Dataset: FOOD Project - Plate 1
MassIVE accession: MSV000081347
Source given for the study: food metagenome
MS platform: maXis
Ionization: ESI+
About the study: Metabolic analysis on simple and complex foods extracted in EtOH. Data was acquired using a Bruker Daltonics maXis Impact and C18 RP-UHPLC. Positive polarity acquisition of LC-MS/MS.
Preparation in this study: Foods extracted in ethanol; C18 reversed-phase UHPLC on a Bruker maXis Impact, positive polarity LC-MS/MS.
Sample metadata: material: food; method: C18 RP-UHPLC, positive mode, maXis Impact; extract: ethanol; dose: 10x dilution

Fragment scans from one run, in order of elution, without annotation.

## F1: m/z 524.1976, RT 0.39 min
Top, above 50% of base peak:
136.077; 165.055; 182.082
Mid, 5-20%:
123.044; 137.079; 147.044; 166.058; 183.085; 365.106
Low, below 5%:
119.050

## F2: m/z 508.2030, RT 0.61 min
Top, above 50% of base peak:
120.082; 166.087
Mid, 5-20%:
121.086; 149.061; 167.090

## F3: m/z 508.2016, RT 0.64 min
Top, above 50% of base peak:
120.081; 166.087
Mid, 5-20%:
121.084; 149.061; 167.090

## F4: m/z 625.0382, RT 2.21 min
Top, above 50% of base peak:
622.029
Mid, 5-20%:
540.005; 623.032

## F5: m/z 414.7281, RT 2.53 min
Top, above 50% of base peak:
86.098; 129.103
High, 20-50%:
209.093; 226.119; 227.104; 360.141
Mid, 5-20%:
70.068; 84.082; 130.104; 134.041; 139.090; 155.119; 175.088; 184.107; 199.108; 199.181; 200.115; 216.133; 225.133; 226.155; 237.025; 243.146; 244.165; 245.079; 263.089; 297.197; 315.201; 339.201

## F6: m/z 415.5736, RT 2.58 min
Top, above 50% of base peak:
129.103
High, 20-50%:
244.167
Mid, 5-20%:
72.083; 84.082; 130.086; 130.107; 147.112; 201.087; 216.135; 226.159; 315.203
Low, below 5%:
70.067; 198.124; 228.169; 245.170; 297.192

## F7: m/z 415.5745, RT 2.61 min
Top, above 50% of base peak:
129.103
Mid, 5-20%:
70.067; 72.080; 84.082; 129.053; 130.090; 147.044; 216.138; 244.167; 315.207

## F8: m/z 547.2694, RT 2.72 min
Top, above 50% of base peak:
271.061
High, 20-50%:
86.097; 185.166; 441.193
Mid, 5-20%:
129.103; 130.087; 147.112; 186.169; 212.100; 213.161; 255.145; 258.146; 272.063; 275.172; 281.125; 283.142; 379.100; 380.193; 392.204; 433.113; 441.692; 509.236
Low, below 5%:
70.066; 257.163; 412.189

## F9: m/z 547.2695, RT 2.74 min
Top, above 50% of base peak:
271.060
High, 20-50%:
185.165
Mid, 5-20%:
70.067; 86.098; 255.145; 272.063; 281.125; 380.189; 433.111; 441.195; 441.694
Low, below 5%:
129.103; 213.160; 258.146; 352.202

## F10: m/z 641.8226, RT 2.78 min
Top, above 50% of base peak:
314.170
High, 20-50%:
217.119; 269.105; 380.176; 397.164
Mid, 5-20%:
70.068; 101.069; 126.055; 166.082; 218.126; 235.115; 236.122; 256.094; 266.118; 315.176; 363.171; 366.176; 380.671; 398.163; 485.241; 485.745; 573.326; 602.023; 631.293; 641.824
Low, below 5%:
104.052; 533.764; 545.316

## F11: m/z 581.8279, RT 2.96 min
Top, above 50% of base peak:
271.060
Mid, 5-20%:
120.081; 129.103; 186.125; 219.151; 240.136; 247.142; 272.063; 581.826
Low, below 5%:
72.082; 532.291

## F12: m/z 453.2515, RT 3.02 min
Top, above 50% of base peak:
121.029
High, 20-50%:
289.074
Mid, 5-20%:
122.033; 173.130; 244.130; 329.182
Low, below 5%:
271.060

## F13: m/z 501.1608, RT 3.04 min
Top, above 50% of base peak:
177.055
High, 20-50%:
145.029; 339.049
Mid, 5-20%:
178.059; 340.053
Low, below 5%:
117.034

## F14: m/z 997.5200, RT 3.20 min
Top, above 50% of base peak:
569.294; 997.521
High, 20-50%:
570.296; 656.325
Mid, 5-20%:
324.157; 437.240; 571.297; 657.328; 752.382; 865.468; 866.471
Low, below 5%:
213.159; 411.187; 455.213; 524.270; 526.288; 552.266; 785.370

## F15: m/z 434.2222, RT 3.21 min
Top, above 50% of base peak:
110.072; 129.103; 263.139
High, 20-50%:
70.067; 84.083
Mid, 5-20%:
86.099; 120.080; 130.107; 166.060; 166.090; 176.117; 181.059; 197.163; 199.070; 207.155; 221.141; 223.156; 226.117; 235.123; 244.129; 251.150; 264.142; 271.059; 289.153; 337.150; 355.162; 422.241
Low, below 5%:
227.071

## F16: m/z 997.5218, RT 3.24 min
Top, above 50% of base peak:
569.293; 997.516
High, 20-50%:
570.299; 656.329; 865.465
Mid, 5-20%:
185.089; 271.060; 324.158; 411.196; 429.231; 437.237; 472.247; 524.274; 526.286; 552.265; 571.293; 657.329; 752.388; 785.358; 786.369; 866.475
Low, below 5%:
177.055; 185.170; 213.161; 340.186; 455.210; 508.277; 867.479

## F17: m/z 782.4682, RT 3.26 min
Top, above 50% of base peak:
244.130; 782.472
Mid, 5-20%:
84.083; 101.108; 129.103; 147.078; 183.151; 197.166; 226.118; 228.170; 245.134; 313.261; 324.228; 341.255; 354.213; 407.193; 504.246; 509.383; 524.314; 537.375; 538.377; 720.440
Low, below 5%:
169.134; 211.145; 233.132; 342.257; 471.092; 779.198

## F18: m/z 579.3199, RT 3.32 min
Top, above 50% of base peak:
136.076
High, 20-50%:
169.134; 181.096; 292.131; 301.128; 428.262
Mid, 5-20%:
119.048; 137.079; 147.042; 155.079; 173.094; 175.119; 182.102; 197.132; 212.103; 241.082; 258.078; 258.101; 271.062; 275.101; 369.239; 371.239; 411.236; 421.172; 429.258; 524.317; 541.344
Low, below 5%:
181.064

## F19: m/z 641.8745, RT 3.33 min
Top, above 50% of base peak:
244.130
Mid, 5-20%:
147.077; 173.129; 201.124; 227.104; 245.133

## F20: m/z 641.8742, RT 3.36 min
Top, above 50% of base peak:
244.130
High, 20-50%:
147.077
Mid, 5-20%:
173.129; 201.124; 227.103; 245.133
Low, below 5%:
70.067

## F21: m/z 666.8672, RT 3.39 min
Top, above 50% of base peak:
217.119
High, 20-50%:
86.098; 157.135
Mid, 5-20%:
70.068; 102.056; 129.103; 171.112; 181.098; 185.128; 198.088; 199.109; 215.141; 216.098; 218.121; 228.134; 274.106; 341.183; 583.813; 622.030; 640.356; 640.853
Low, below 5%:
130.052; 145.063; 147.079; 187.072; 271.061; 329.185; 345.142

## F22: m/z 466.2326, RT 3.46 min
Top, above 50% of base peak:
303.051
Mid, 5-20%:
120.082; 129.103; 141.102; 175.121; 257.157; 271.064; 304.056
Low, below 5%:
153.129; 155.117

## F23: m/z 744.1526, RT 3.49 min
Top, above 50% of base peak:
263.140
High, 20-50%:
129.104; 216.134; 226.156; 264.142; 271.058
Mid, 5-20%:
70.067; 84.084; 136.075; 157.098; 166.088; 169.136; 181.101; 197.129; 209.097; 217.136; 245.132; 265.147; 326.178; 389.217; 392.185; 443.293; 471.300; 489.237; 584.985; 666.366; 714.391; 744.155

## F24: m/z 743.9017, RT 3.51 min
Top, above 50% of base peak:
129.103; 263.140
High, 20-50%:
216.137
Mid, 5-20%:
84.083; 130.109; 136.078; 157.098; 166.090; 169.136; 197.084; 197.130; 209.093; 226.154; 264.145; 266.166; 271.062; 272.066; 298.177; 326.173; 471.294; 585.337; 664.050; 666.360; 666.692; 741.289; 743.902
Low, below 5%:
372.215; 741.394

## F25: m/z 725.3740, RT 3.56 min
Top, above 50% of base peak:
263.138
Mid, 5-20%:
70.067; 129.103; 136.075; 166.087; 169.135; 175.090; 203.083; 226.157; 244.131; 264.142; 271.063; 326.171; 498.262; 725.375
Low, below 5%:
110.071; 177.057; 197.127; 217.132; 227.160; 233.131; 266.160; 376.201; 389.218

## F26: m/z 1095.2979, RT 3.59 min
Top, above 50% of base peak:
271.060
High, 20-50%:
433.113
Mid, 5-20%:
272.064; 933.243; 934.247; 1095.297
Low, below 5%:
434.116

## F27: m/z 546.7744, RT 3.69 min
Top, above 50% of base peak:
188.071
High, 20-50%:
129.103; 205.098
Mid, 5-20%:
70.068; 84.084; 104.055; 130.068; 146.062; 159.092; 183.148; 184.151; 185.093; 189.075; 190.082; 211.145; 226.155; 240.133; 263.144; 271.059; 386.244; 410.207; 446.227; 529.263
Low, below 5%:
110.068; 217.084; 325.660; 415.232; 428.217

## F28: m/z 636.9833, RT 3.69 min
Top, above 50% of base peak:
263.139
High, 20-50%:
70.068; 226.156
Mid, 5-20%:
110.074; 120.081; 136.075; 166.088; 169.133; 181.094; 197.128; 209.095; 217.133; 254.115; 261.124; 264.141; 266.163; 326.171; 356.171; 392.189; 425.700; 443.716; 473.220; 618.808
Low, below 5%:
389.218; 410.700; 439.696

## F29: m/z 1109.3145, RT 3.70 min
Top, above 50% of base peak:
271.060
High, 20-50%:
433.113
Mid, 5-20%:
177.054; 272.065; 947.264; 948.261; 1109.317
Low, below 5%:
434.116

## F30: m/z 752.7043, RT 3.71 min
Top, above 50% of base peak:
244.129; 341.182
High, 20-50%:
342.184
Mid, 5-20%:
120.083; 147.076; 245.132; 274.120; 278.150; 296.160; 367.235; 395.230; 516.727; 517.231; 526.270; 621.796; 670.278
Low, below 5%:
104.053; 195.113; 246.124; 377.214; 498.269; 622.300

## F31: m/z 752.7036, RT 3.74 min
Top, above 50% of base peak:
244.129; 341.183
High, 20-50%:
342.185
Mid, 5-20%:
110.072; 120.082; 147.078; 177.055; 195.113; 227.104; 245.130; 246.125; 274.121; 278.148; 296.160; 377.220; 395.231; 516.730; 517.224; 526.271; 542.218; 621.794; 622.295; 670.277
Low, below 5%:
70.067; 367.237; 488.255; 498.276; 573.314

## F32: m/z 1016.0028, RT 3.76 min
Top, above 50% of base peak:
1016.001
High, 20-50%:
325.185
Mid, 5-20%:
177.054; 183.149; 184.107; 205.098; 211.142; 212.101; 271.065; 309.158; 326.190; 415.232; 422.240; 519.117; 535.332; 853.414; 913.455; 958.965; 983.506; 984.013; 1007.004

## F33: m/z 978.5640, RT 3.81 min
Top, above 50% of base peak:
326.208; 653.361
High, 20-50%:
327.210; 453.247; 654.363; 978.562
Mid, 5-20%:
226.119; 229.155; 340.161; 425.249; 522.270; 523.265; 540.280; 625.380; 635.351; 636.341; 655.366; 778.449; 779.452
Low, below 5%:
328.213; 454.249; 626.372

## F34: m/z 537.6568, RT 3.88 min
Top, above 50% of base peak:
136.077
High, 20-50%:
86.098; 132.104; 183.151
Mid, 5-20%:
70.068; 72.083; 84.048; 84.083; 101.073; 129.105; 184.153; 195.150; 209.131; 211.146; 231.175; 247.110; 287.055; 292.204; 294.182; 339.207; 340.203; 384.250; 432.778; 448.276; 462.270; 527.327
Low, below 5%:
398.244; 518.819

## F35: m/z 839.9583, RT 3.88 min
Top, above 50% of base peak:
244.131
High, 20-50%:
136.077; 213.161; 245.132
Mid, 5-20%:
147.078; 185.167; 217.136; 261.127; 376.227; 408.194; 530.290; 530.788; 652.348; 652.849; 653.350; 733.881; 734.386; 816.438; 839.960
Low, below 5%:
214.163; 246.137

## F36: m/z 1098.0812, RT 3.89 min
Top, above 50% of base peak:
244.131
High, 20-50%:
271.061; 594.330; 1098.082
Mid, 5-20%:
147.076; 177.056; 200.105; 230.117; 245.132; 337.231; 365.222; 429.216; 433.108; 483.260; 529.299; 595.336; 611.317; 629.333; 710.388; 711.386; 728.394; 729.399; 838.452; 871.476; 891.476; 1059.576; 1060.571; 1061.563

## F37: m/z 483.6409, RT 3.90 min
Top, above 50% of base peak:
136.078
High, 20-50%:
84.083; 86.099; 129.104; 132.104; 183.153
Mid, 5-20%:
70.068; 72.083; 84.047; 101.073; 119.051; 137.081; 197.168; 200.142; 211.147; 214.195; 247.147; 313.229; 339.207; 393.771; 394.272; 407.768; 450.314
Low, below 5%:
91.056; 247.112; 363.207; 441.325; 476.293

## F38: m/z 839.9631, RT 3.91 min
Top, above 50% of base peak:
244.132
High, 20-50%:
136.078; 213.163; 245.134
Mid, 5-20%:
147.080; 185.166; 217.136; 246.134; 376.227; 530.798; 612.319; 622.037; 652.348; 652.849; 733.891; 734.893; 816.447; 839.965
Low, below 5%:
177.058; 261.125; 388.191; 473.281; 530.289; 695.367; 734.377

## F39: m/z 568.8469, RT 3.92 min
Top, above 50% of base peak:
136.078
High, 20-50%:
183.152; 339.207; 405.255; 502.272; 502.309
Mid, 5-20%:
72.083; 84.047; 84.083; 86.099; 101.072; 129.105; 132.104; 137.081; 197.167; 211.147; 212.148; 231.173; 235.146; 247.148; 263.143; 264.139; 292.132; 340.208; 372.233; 377.258; 387.246; 406.259

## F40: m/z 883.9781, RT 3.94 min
Top, above 50% of base peak:
201.125; 244.132; 300.194
Mid, 5-20%:
136.077; 147.079; 173.130; 217.137; 235.147; 245.133; 301.197; 435.264; 463.259; 530.287; 652.352; 652.853; 733.880; 734.386; 816.445; 883.976
Low, below 5%:
202.128; 255.172; 464.259; 695.353; 707.383

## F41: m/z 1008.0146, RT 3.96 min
Top, above 50% of base peak:
1008.015
High, 20-50%:
415.238
Mid, 5-20%:
183.151; 211.147; 212.106; 325.190; 416.241; 535.330
Low, below 5%:
205.100; 212.149; 318.183; 326.192; 417.244; 422.243; 507.335; 546.280; 800.402; 845.419; 845.919; 902.949; 905.469; 905.971; 906.466; 950.966; 951.472; 951.972; 999.009; 999.501

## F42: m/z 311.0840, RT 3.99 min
Top, above 50% of base peak:
156.079
High, 20-50%:
92.051; 108.046; 156.014
Mid, 5-20%:
154.063; 155.070; 157.082; 173.060; 218.025; 245.106; 311.084
Low, below 5%:
230.082

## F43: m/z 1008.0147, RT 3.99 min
Top, above 50% of base peak:
1008.014
High, 20-50%:
211.147; 415.238
Mid, 5-20%:
183.151; 212.105; 318.184; 325.190; 416.242; 535.328; 546.278; 905.468
Low, below 5%:
70.068; 205.100; 212.150; 326.193; 417.241; 422.244; 507.334; 547.280; 592.351; 800.397; 845.418; 845.923; 905.970; 906.471; 950.971; 951.474; 999.511

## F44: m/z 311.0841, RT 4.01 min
Top, above 50% of base peak:
156.079
High, 20-50%:
92.051; 108.046; 156.013
Mid, 5-20%:
154.063; 155.071; 157.082; 173.060; 218.025; 245.106; 311.084
Low, below 5%:
141.055; 230.082

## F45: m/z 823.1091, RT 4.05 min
Top, above 50% of base peak:
230.116
High, 20-50%:
337.227
Mid, 5-20%:
70.068; 155.084; 183.153; 213.088; 217.135; 231.119; 365.221
Low, below 5%:
136.077; 494.273; 594.332; 609.343

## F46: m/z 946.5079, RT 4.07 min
Top, above 50% of base peak:
230.116
Mid, 5-20%:
213.088; 231.120; 337.227; 365.222; 594.329; 609.347
Low, below 5%:
155.084; 183.153; 366.228; 919.003

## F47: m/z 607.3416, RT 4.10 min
Top, above 50% of base peak:
230.116
High, 20-50%:
70.069; 185.168; 337.226
Mid, 5-20%:
120.084; 136.078; 155.084; 183.152; 213.089; 213.163; 217.137; 231.120; 245.134; 252.134; 338.234; 365.219; 380.184; 399.206; 594.334
Low, below 5%:
133.062; 240.175; 261.124; 408.199; 562.262

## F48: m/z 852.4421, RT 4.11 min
Top, above 50% of base peak:
323.175; 392.197; 410.208; 640.373
High, 20-50%:
120.082; 159.115; 187.111; 212.143; 226.123; 231.173; 295.145; 295.179; 324.181; 367.238; 393.202; 395.231; 491.268; 516.737; 526.271; 621.805; 622.305; 641.383; 670.288; 818.913; 819.919
Mid, 5-20%:
278.155; 770.385; 819.413

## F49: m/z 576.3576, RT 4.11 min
Top, above 50% of base peak:
86.099; 231.174; 404.731
High, 20-50%:
70.068; 155.084; 183.151; 211.147; 342.208; 356.206; 390.735; 391.237; 405.234; 447.277; 461.275
Mid, 5-20%:
118.088; 127.089; 232.178; 254.155; 317.204; 331.196; 342.710; 405.734; 410.254; 447.775; 461.776; 462.277; 467.277; 564.330

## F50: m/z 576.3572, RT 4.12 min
Top, above 50% of base peak:
86.099; 404.732
High, 20-50%:
70.067; 155.085; 183.152; 231.173; 342.208; 356.205; 390.736; 391.238; 405.233; 447.280; 461.274
Mid, 5-20%:
127.089; 211.146; 232.177; 254.156; 313.698; 331.198; 342.708; 356.709; 393.227; 405.737; 410.255; 447.779; 461.777; 467.276; 564.336

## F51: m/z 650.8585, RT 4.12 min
Top, above 50% of base peak:
230.116
High, 20-50%:
201.126; 300.195; 337.227
Mid, 5-20%:
70.068; 136.078; 155.084; 173.131; 183.152; 213.090; 217.137; 231.119; 245.130; 252.138; 365.222; 399.205; 594.332; 609.347
Low, below 5%:
133.063; 202.129; 301.199; 338.228; 595.332
